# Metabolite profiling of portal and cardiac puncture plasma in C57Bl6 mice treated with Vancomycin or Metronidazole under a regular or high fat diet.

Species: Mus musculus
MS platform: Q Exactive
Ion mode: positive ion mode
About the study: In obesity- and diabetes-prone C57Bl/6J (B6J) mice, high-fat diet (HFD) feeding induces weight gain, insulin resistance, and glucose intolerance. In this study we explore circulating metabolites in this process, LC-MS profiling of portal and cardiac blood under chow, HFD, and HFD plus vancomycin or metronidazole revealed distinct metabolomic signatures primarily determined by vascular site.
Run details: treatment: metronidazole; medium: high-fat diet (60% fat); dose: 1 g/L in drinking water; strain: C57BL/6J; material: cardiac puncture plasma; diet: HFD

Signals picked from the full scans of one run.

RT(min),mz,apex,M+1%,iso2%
0.35,202.229,1.6e5,-,-
0.36,284.205,5.9e5,16,-
0.36,101.119,4.7e5,-,-
0.36,135.101,4.6e5,-,-
0.36,88.075,3.9e5,-,-
0.36,102.131,3.3e5,-,-
0.36,102.124,2.8e5,-,-
0.36,103.131,2.0e6,-,-
0.36,116.106,4.5e5,-,-
0.36,328.231,2.1e5,-,-
0.36,241.182,1.7e5,-,-
0.37,75.099,1.7e6,-,-
0.38,196.153,5.9e5,-,-
0.38,240.179,1.1e6,-,-
0.38,163.132,1.0e6,10,-
0.41,86.096,3.2e5,-,-
0.42,146.979,2.9e5,-,-
0.42,75.099,7.2e5,-,-
0.44,296.043,5.6e5,-,-
0.48,130.060,2.5e5,-,-
0.56,130.060,3.3e5,-,-
0.67,111.020,2.3e5,-,-
0.67,85.039,1.8e5,-,-
0.70,102.127,7.1e5,-,-
0.70,74.096,1.9e6,-,-
0.74,74.096,1.6e6,-,-
0.75,144.981,4.8e5,-,-
0.77,74.096,1.4e6,-,-
0.77,79.021,9.2e5,-,-
0.79,74.096,1.3e6,-,-
0.81,114.091,2.5e5,-,-
0.83,223.987,4.4e5,-,-
0.85,74.096,9.8e5,-,-
0.85,85.039,2.3e5,-,-
0.87,79.021,8.6e5,-,-
0.89,85.039,2.2e5,-,-
0.89,131.533,2.0e5,-,-
0.90,184.985,8.1e5,-,-
0.90,186.980,3.1e5,-,-
0.92,74.096,7.5e5,-,-
0.94,173.077,3.9e5,8,-
0.96,74.096,7.5e5,-,-
0.96,226.011,2.3e5,-,-
0.99,177.038,2.4e5,8,-
0.99,194.065,1.7e5,10,-
1.00,135.101,2.8e5,-,-
1.03,196.125,2.2e5,-,-
1.04,74.096,7.0e5,-,-
1.06,250.036,7.4e5,7,4
1.06,211.111,3.8e5,-,-
1.11,369.349,1.3e6,29,4
1.11,367.333,1.6e5,-,-
1.11,250.986,1.3e6,-,-
1.12,168.122,4.3e5,8,-
1.14,151.096,2.0e6,-,-
1.18,364.339,2.2e5,23,-
1.19,74.096,6.8e5,-,-
1.19,241.002,7.1e5,-,-
1.19,473.955,2.2e5,-,-
1.19,189.061,1.9e5,-,-
1.19,519.012,1.9e5,-,-
1.21,131.533,2.3e5,-,-
1.22,111.020,2.6e5,-,-
1.23,140.106,2.3e5,-,-
1.23,212.148,2.2e5,-,-
1.24,111.020,2.8e5,-,-
1.25,144.981,1.9e5,-,-
1.28,130.060,5.8e5,-,-
1.28,256.174,4.1e5,-,-
1.29,85.039,2.7e5,5,-
1.29,296.043,2.7e5,-,-
1.30,173.077,2.6e5,8,-
1.31,85.039,2.4e5,-,-
1.33,116.984,4.2e5,-,-
1.35,217.103,2.8e5,9,-
1.35,140.106,2.3e5,-,-
1.36,239.147,9.3e5,12,-
1.36,300.199,4.0e5,-,-
1.37,283.173,1.9e5,-,-
1.38,131.533,2.0e5,-,-
1.39,131.533,2.2e5,-,-
1.40,213.936,1.8e5,-,-
1.41,310.887,9.1e5,-,-
1.41,114.986,8.6e5,-,-
1.41,116.984,8.3e5,-,-
1.41,163.132,7.4e5,-,-
1.41,506.790,4.7e5,-,-
1.41,308.889,3.1e5,-,-
1.41,314.883,2.7e5,-,-
1.41,510.786,2.1e5,-,-
1.41,344.225,1.8e5,18,-
1.41,605.740,1.7e5,-,-
1.41,312.885,8.7e5,-,-
1.41,508.788,4.6e5,-,-
1.41,409.837,2.6e5,-,-
1.41,407.839,1.8e5,-,-
1.41,411.835,1.7e5,-,-
1.42,504.792,2.4e5,-,-
1.42,111.020,2.7e5,-,-
1.50,706.607,1.7e5,57,-
1.50,319.224,5.4e5,-,-
1.50,696.588,2.8e5,59,-
1.50,768.570,2.5e5,-,-
1.50,369.373,2.3e5,26,-
1.50,76.732,2.2e5,-,-
1.50,664.597,1.6e5,-,-
1.52,367.333,7.9e5,-,-
1.52,277.214,3.9e5,17,-
1.52,293.209,3.2e5,20,-
1.52,688.596,2.9e5,52,-
1.52,311.219,2.8e5,23,-
1.52,693.622,2.5e5,-,-
1.52,687.565,2.2e5,-,-
1.52,149.132,2.2e5,-,-
1.52,296.228,1.9e5,-,-
1.52,76.845,1.8e5,-,-
1.52,257.224,1.6e5,-,-
1.52,372.358,1.6e5,-,-
1.52,135.116,3.2e5,-,-
1.53,776.221,3.6e5,67,55
1.53,219.209,2.0e5,18,-
1.53,515.410,1.9e5,-,-
1.53,371.355,1.6e6,-,-
1.53,692.619,1.3e6,-,-
1.53,295.224,1.0e6,-,-
1.53,383.328,5.7e5,29,-
1.53,161.131,4.5e5,-,-
1.53,76.733,3.6e5,-,-
1.53,175.147,3.1e5,15,-
1.53,147.116,3.0e5,-,-
1.53,243.209,2.8e5,-,-
1.53,736.581,2.4e5,-,-
1.53,774.243,2.0e5,-,-
1.53,670.557,1.9e5,42,-
1.53,682.533,1.7e5,-,-
1.53,712.603,1.6e5,-,-
1.53,610.179,3.8e5,50,36
1.53,703.206,3.4e5,-,-
1.53,700.227,2.6e5,65,-
1.53,368.337,2.6e5,-,-
1.53,660.551,2.6e5,-,-
1.53,684.197,2.3e5,55,41
1.53,698.600,2.0e5,61,-
1.53,662.567,1.9e5,-,-
1.53,279.193,1.8e5,-,-
1.53,673.585,1.7e5,-,-
1.54,666.613,1.4e6,47,13
1.54,636.551,5.0e5,47,-
1.54,665.455,4.8e5,-,-
1.54,532.436,4.7e5,33,-
1.54,634.535,4.4e5,-,-
1.54,544.454,3.1e5,31,-
1.54,704.205,2.6e5,51,17
1.54,708.505,2.2e5,56,14
1.54,638.567,2.1e5,47,-
1.54,626.210,3.2e5,54,22
1.55,536.162,6.1e5,52,31
1.55,702.205,5.5e5,-,-
1.55,516.424,4.9e5,33,-
1.55,658.536,4.3e5,47,-
1.55,219.173,3.8e5,19,-
1.55,635.539,2.2e5,-,-
1.56,680.474,2.0e6,48,12
1.56,638.332,1.0e6,38,8
1.56,610.535,2.3e5,40,-
1.56,447.344,8.8e5,31,-
1.56,628.189,7.7e5,57,36
1.56,621.305,7.7e5,41,10
1.56,488.392,3.9e5,28,-
1.56,552.193,2.2e5,55,-
1.56,339.287,1.8e5,-,-
1.57,683.360,1.8e5,-,-
1.57,371.098,9.8e5,27,21
1.57,554.172,6.2e5,47,35
1.58,419.313,8.5e5,26,-
1.58,531.271,1.3e6,35,9
1.58,391.281,1.2e6,27,-
1.58,548.298,1.0e6,40,7
1.58,682.357,4.2e5,-,-
1.58,393.203,4.1e5,24,-
1.58,72.701,3.2e5,-,-
1.58,371.313,3.0e5,31,-
1.58,445.117,2.1e5,-,-
1.58,423.344,2.0e5,39,-
1.58,72.700,1.7e5,-,-
1.58,688.493,1.6e5,-,-
1.59,363.250,6.3e5,25,-
1.59,223.062,4.5e5,-,-
1.59,202.016,2.1e5,-,-
1.59,409.181,1.9e5,24,34
1.59,463.128,2.8e5,34,21
1.59,475.376,2.4e5,31,-
1.60,297.080,2.7e5,-,-
1.60,745.511,1.7e5,-,-
1.60,409.198,1.6e5,-,-
1.60,403.230,7.3e5,-,-
1.60,420.329,6.6e5,-,-
1.60,377.226,5.8e5,20,-
1.60,474.376,4.1e5,-,-
1.60,572.412,2.5e5,-,-
1.61,353.118,3.2e5,-,-
1.61,329.157,1.7e5,-,-
1.61,405.370,1.7e5,-,-
1.61,546.399,1.7e5,36,-
1.62,429.319,2.1e5,-,-
1.62,788.280,2.0e5,-,-
1.62,404.233,1.6e5,-,-
1.62,172.114,2.1e6,9,5
1.62,415.303,1.8e6,20,-
1.62,558.396,9.1e5,35,-
1.62,544.381,8.3e5,35,-
1.62,446.345,4.5e5,-,-
1.62,460.360,3.9e5,38,-
1.62,251.045,3.4e5,-,-
1.62,431.349,3.4e5,37,-
1.62,732.483,2.8e5,48,-
1.62,130.060,2.6e5,-,-
1.62,746.497,2.4e5,41,-
1.62,222.096,2.2e5,-,-
1.62,437.285,2.0e5,-,-
1.62,421.332,1.8e5,-,-
1.62,501.375,1.8e5,-,-
1.62,492.423,1.8e5,-,-
1.62,469.386,1.7e5,-,-
1.62,447.381,1.6e5,-,-
1.62,432.329,1.9e6,28,5
1.62,718.467,1.8e6,41,11
1.62,430.313,1.1e6,25,-
1.62,516.350,7.9e5,29,-
1.62,518.366,7.6e5,33,-
1.62,149.022,7.5e5,9,-
1.62,337.141,6.6e5,17,17
1.62,204.086,5.3e5,-,-
1.62,397.292,4.1e5,27,-
1.62,518.402,2.5e5,-,-
1.62,313.141,2.1e5,-,-
1.62,632.431,2.0e5,40,-
1.62,171.137,1.9e5,-,-
1.63,556.271,8.0e5,26,-
1.63,790.524,7.1e5,51,13
1.63,590.386,5.3e5,37,-
1.63,413.287,5.3e5,23,-
1.63,150.054,4.6e5,-,-
1.63,512.282,4.0e5,33,-
1.63,668.250,3.6e5,35,-
1.63,618.416,2.8e5,41,-
1.63,345.254,2.7e5,-,-
1.63,489.208,2.6e5,31,-
1.63,535.321,2.4e5,28,-
1.63,730.467,1.7e5,-,-
1.63,444.329,1.7e5,-,-
1.63,506.236,1.5e6,29,-
1.63,182.080,1.3e6,11,-
1.63,502.334,1.2e6,31,-
1.63,404.298,1.1e6,22,-
1.63,279.157,6.4e5,-,-
1.63,704.451,6.0e5,-,-
1.63,220.135,5.7e5,-,-
1.63,227.199,5.1e5,-,-
1.63,172.169,4.6e5,-,-
1.63,418.313,4.2e5,-,-
1.63,716.452,4.0e5,39,-
1.63,604.402,3.6e5,-,-
1.63,401.287,3.1e5,-,-
1.63,467.224,2.2e5,-,-
1.63,395.204,1.8e5,-,-
1.63,618.452,1.6e5,-,-
1.64,343.151,7.9e5,25,-
1.64,702.436,2.1e5,53,-
1.64,477.391,1.9e5,-,-
1.64,251.199,1.9e5,-,-
1.64,156.137,1.7e5,-,-
1.64,163.074,1.9e6,11,-
1.64,414.225,4.6e5,26,-
1.64,402.281,4.2e5,-,-
1.64,360.178,3.5e5,28,-
1.64,387.271,3.4e5,-,-
1.64,353.136,2.4e5,-,-
1.64,358.292,2.2e5,-,-
1.64,205.085,2.1e5,-,-
1.64,781.463,2.1e5,-,-
1.65,690.436,1.5e6,35,10
1.65,321.164,8.6e5,16,11
1.65,199.168,5.4e5,-,-
1.65,279.230,5.1e5,-,-
1.65,445.365,4.5e5,39,-
1.65,443.309,4.4e5,-,-
1.65,390.282,4.2e5,-,-
1.65,297.240,3.6e5,27,-
1.65,576.371,3.5e5,37,-
1.65,504.277,2.6e5,-,-
1.65,705.455,2.1e5,-,-
1.65,297.056,1.7e5,-,-
1.65,474.338,1.6e5,-,-
1.65,531.404,2.1e6,33,5
1.65,446.307,1.1e6,26,-
1.65,762.492,9.1e5,44,13
1.65,676.420,7.7e5,40,-
1.65,341.350,7.3e5,24,-
1.65,299.256,6.5e5,22,-
1.65,116.052,6.3e5,-,-
1.65,504.351,4.9e5,39,-
1.65,164.033,4.8e5,-,-
1.65,373.256,4.2e5,-,-
1.65,442.168,4.1e5,20,-
1.65,416.297,4.1e5,31,-
1.65,281.245,4.0e5,-,-
1.65,490.371,3.4e5,46,-
1.65,269.097,3.3e5,-,-
1.65,562.355,3.1e5,36,-
1.65,688.420,2.8e5,51,-
1.65,532.379,2.5e5,-,-
1.65,149.059,2.4e5,-,-
1.65,225.183,2.3e5,-,-
1.65,269.245,2.2e5,-,-
1.65,446.235,2.0e5,-,-
1.65,521.417,1.6e5,-,-
1.66,748.476,1.1e6,48,11
1.66,662.406,9.4e5,39,9
1.66,223.168,6.5e5,14,-
1.66,264.052,4.3e5,-,-
1.66,184.096,3.6e5,-,-
1.66,578.255,3.4e5,-,-
1.66,376.266,2.9e5,27,-
1.66,358.199,2.8e5,-,-
1.66,476.355,2.5e5,-,-
1.66,278.127,1.9e5,-,-
1.66,327.229,1.8e5,-,-
1.66,463.375,1.8e5,-,-
1.66,303.229,1.9e6,21,-
1.66,250.986,2.0e5,-,-
1.66,429.282,1.9e5,-,-
1.66,487.324,1.9e5,-,-
1.66,473.308,8.6e5,-,-
1.66,604.437,2.4e5,40,-
1.66,581.362,1.7e5,-,-
1.67,476.319,1.5e6,26,-
1.67,648.390,4.8e5,41,-
1.67,559.380,4.8e5,39,-
1.67,590.422,4.3e5,35,-
1.67,734.462,3.7e5,-,-
1.67,455.297,2.4e5,-,-
1.67,263.126,2.4e5,-,-
1.67,734.270,1.9e5,-,-
1.67,165.090,3.1e5,-,-
1.67,541.370,1.7e5,-,-
1.68,490.334,1.5e6,26,-
1.68,666.613,1.1e6,53,13
1.68,223.987,6.5e5,-,-
1.68,634.374,3.6e5,-,-
1.68,720.446,3.0e5,48,-
1.68,219.209,1.9e5,-,-
1.68,481.274,1.8e5,-,-
1.68,203.178,1.6e5,-,-
1.68,116.106,1.6e5,-,-
1.68,576.406,2.5e6,35,8
1.68,562.391,1.9e6,33,8
1.68,545.365,5.8e5,-,-
1.68,614.239,3.2e5,-,-
1.68,385.343,3.2e5,-,-
1.68,243.209,2.9e5,-,-
1.68,175.147,2.8e5,-,-
1.68,92.335,1.8e5,-,-
1.68,735.465,1.6e5,-,-
1.69,467.258,1.2e6,29,-
1.69,459.292,1.2e6,-,-
1.69,554.334,9.9e5,22,-
1.69,502.240,8.8e5,-,-
1.69,533.356,5.4e5,-,-
1.69,135.116,3.4e5,-,-
1.69,441.281,3.0e5,-,-
1.69,413.214,3.0e5,-,-
1.69,527.354,2.5e5,-,-
1.69,147.116,2.5e5,-,-
1.69,285.092,2.4e5,-,-
1.69,121.100,2.1e5,-,-
1.69,567.346,1.9e5,-,-
1.69,301.214,1.8e5,-,-
1.69,403.283,1.6e5,-,-
1.69,348.235,3.5e5,-,-
1.69,315.193,2.1e5,-,-
1.69,502.261,1.8e5,-,-
1.69,359.157,1.8e5,-,-
1.70,355.260,4.5e5,27,-
1.70,373.271,1.9e6,20,-
1.70,488.319,1.5e6,29,-
1.70,634.447,1.2e6,40,-
1.70,539.316,7.1e5,28,-
1.70,396.238,5.6e5,-,-
1.70,620.359,5.0e5,34,-
1.70,606.344,3.3e5,-,-
1.70,394.223,3.1e5,-,-
1.70,335.234,3.0e5,-,-
1.70,569.305,2.5e5,-,-
1.70,86.096,2.3e5,-,-
1.70,706.430,2.0e5,-,-
1.70,639.402,1.7e5,-,-
1.71,317.193,1.1e6,19,-
1.71,313.319,6.4e5,-,-
1.71,330.261,3.9e5,-,-
